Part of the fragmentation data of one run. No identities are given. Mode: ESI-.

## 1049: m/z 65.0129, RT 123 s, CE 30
64.005 (2), 65.013 (100), 65.082 (1)

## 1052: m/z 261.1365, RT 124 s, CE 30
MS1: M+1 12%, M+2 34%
52.901 (71), 142.036 (70), 179.032 (83), 198.044 (83), 217.085 (100)

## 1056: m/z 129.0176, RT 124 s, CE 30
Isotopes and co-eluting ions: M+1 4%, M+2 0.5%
52.229 (7), 85.028 (100), 92.500 (8), 98.236 (8), 108.166 (8), 126.484 (7)

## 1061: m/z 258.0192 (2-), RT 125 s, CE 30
57.056 (4), 74.466 (5), 79.956 (100), 178.049 (7), 197.944 (22), 198.041 (5), 210.529 (80), 211.030 (4), 218.042 (28), 219.845 (6), 221.842 (24), 258.020 (64), 304.216 (5), 306.931 (5), 315.996 (4), 421.055 (6), 435.071 (8), 436.083 (5)

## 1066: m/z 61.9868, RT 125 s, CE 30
61.987 (100)

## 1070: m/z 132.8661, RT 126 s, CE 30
53.944 (2), 56.978 (3), 108.003 (3), 132.866 (100)

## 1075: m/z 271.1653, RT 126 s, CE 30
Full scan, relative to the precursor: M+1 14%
118.875 (43), 191.034 (96), 200.052 (70), 200.071 (100)

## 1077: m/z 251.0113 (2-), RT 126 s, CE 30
79.956 (100), 80.963 (2), 163.039 (3), 163.543 (6), 200.521 (2), 203.521 (25), 204.022 (5), 211.033 (75), 211.535 (10), 251.011 (70), 342.108 (12), 421.058 (8), 422.066 (15)

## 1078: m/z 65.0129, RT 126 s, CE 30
53.934 (1), 55.001 (1), 57.070 (1), 65.013 (100)

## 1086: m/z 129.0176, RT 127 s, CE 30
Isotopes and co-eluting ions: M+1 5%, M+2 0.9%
85.028 (100), 102.548 (12), 124.879 (10)

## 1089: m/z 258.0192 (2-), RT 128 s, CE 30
79.956 (100), 151.037 (2), 177.054 (4), 178.048 (2), 194.543 (2), 210.529 (85), 211.030 (9), 218.040 (28), 218.543 (2), 219.844 (4), 221.840 (13), 258.019 (58), 311.800 (3), 355.116 (3), 421.057 (9), 435.074 (11), 436.081 (8)

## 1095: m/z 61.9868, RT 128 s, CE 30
61.987 (100)

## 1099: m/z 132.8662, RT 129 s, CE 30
50.193 (2), 56.687 (2), 60.215 (2), 132.866 (100)

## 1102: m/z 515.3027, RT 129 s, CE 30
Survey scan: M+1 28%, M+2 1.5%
96.958 (1), 99.020 (1), 225.280 (1), 279.231 (9), 381.109 (1), 427.997 (1), 515.302 (100)

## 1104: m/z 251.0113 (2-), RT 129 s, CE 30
79.956 (100), 80.964 (4), 96.959 (2), 124.014 (5), 127.039 (5), 137.023 (3), 151.039 (2), 203.521 (23), 204.023 (5), 211.033 (68), 211.534 (9), 251.011 (65), 342.110 (11), 393.064 (2), 407.044 (3), 421.056 (6), 422.066 (13)

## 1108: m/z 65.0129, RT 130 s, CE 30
51.830 (1), 65.013 (100)

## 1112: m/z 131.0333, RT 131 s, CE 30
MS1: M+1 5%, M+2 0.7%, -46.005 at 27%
56.324 (52), 57.033 (100), 58.494 (55), 65.980 (51), 81.207 (64), 94.882 (49), 104.181 (50)

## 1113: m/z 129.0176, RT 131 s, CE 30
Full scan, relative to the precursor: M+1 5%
53.920 (13), 85.028 (100)

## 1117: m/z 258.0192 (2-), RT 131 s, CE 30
79.956 (100), 96.958 (5), 151.038 (5), 177.054 (2), 210.529 (87), 211.030 (9), 218.040 (31), 218.543 (2), 221.841 (7), 258.019 (67), 356.125 (5), 421.059 (7), 435.072 (10), 436.077 (9)

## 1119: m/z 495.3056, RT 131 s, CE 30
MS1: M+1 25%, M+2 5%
61.987 (100), 198.156 (2), 432.309 (3)

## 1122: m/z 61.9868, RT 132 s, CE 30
61.987 (100)

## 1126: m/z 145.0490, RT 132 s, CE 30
83.049 (100), 100.931 (29), 101.059 (91), 115.919 (79), 120.901 (20), 134.136 (21), 145.047 (22)

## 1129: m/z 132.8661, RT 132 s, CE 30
80.777 (2), 132.866 (100)

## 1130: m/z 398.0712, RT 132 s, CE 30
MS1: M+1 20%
61.987 (52), 117.079 (7), 135.043 (9), 161.023 (46), 173.044 (7), 179.032 (6), 245.822 (6), 302.693 (6), 335.076 (100)

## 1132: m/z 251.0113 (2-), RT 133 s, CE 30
61.987 (3), 79.956 (100), 80.963 (5), 151.039 (2), 163.039 (2), 163.542 (3), 197.359 (2), 203.521 (20), 204.023 (2), 211.033 (72), 211.534 (10), 251.011 (66), 342.109 (11), 393.064 (3), 407.042 (3), 421.059 (7), 422.066 (15), 423.069 (2)

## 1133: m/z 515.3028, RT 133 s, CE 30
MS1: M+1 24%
61.986 (1), 85.978 (1), 96.958 (4), 105.087 (1), 127.920 (1), 515.303 (100)

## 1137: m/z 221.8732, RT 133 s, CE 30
61.987 (66), 159.885 (100), 198.964 (2), 221.872 (4)

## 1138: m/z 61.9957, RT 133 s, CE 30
61.987 (100)

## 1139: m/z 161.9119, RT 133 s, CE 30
61.987 (29), 115.919 (100), 161.912 (27)

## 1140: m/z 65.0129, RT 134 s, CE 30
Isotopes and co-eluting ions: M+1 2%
50.084 (1), 57.214 (1), 65.013 (100)

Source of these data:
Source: Homo sapiens
Mass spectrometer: Thermo Q Exactive Plus Orbitrap
Study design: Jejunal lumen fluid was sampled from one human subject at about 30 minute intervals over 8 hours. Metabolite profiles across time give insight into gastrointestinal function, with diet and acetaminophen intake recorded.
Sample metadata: material: jejunum lumen supernatant; time: time point 10; method: HILIC, negative mode; factor: Time point 10
Title: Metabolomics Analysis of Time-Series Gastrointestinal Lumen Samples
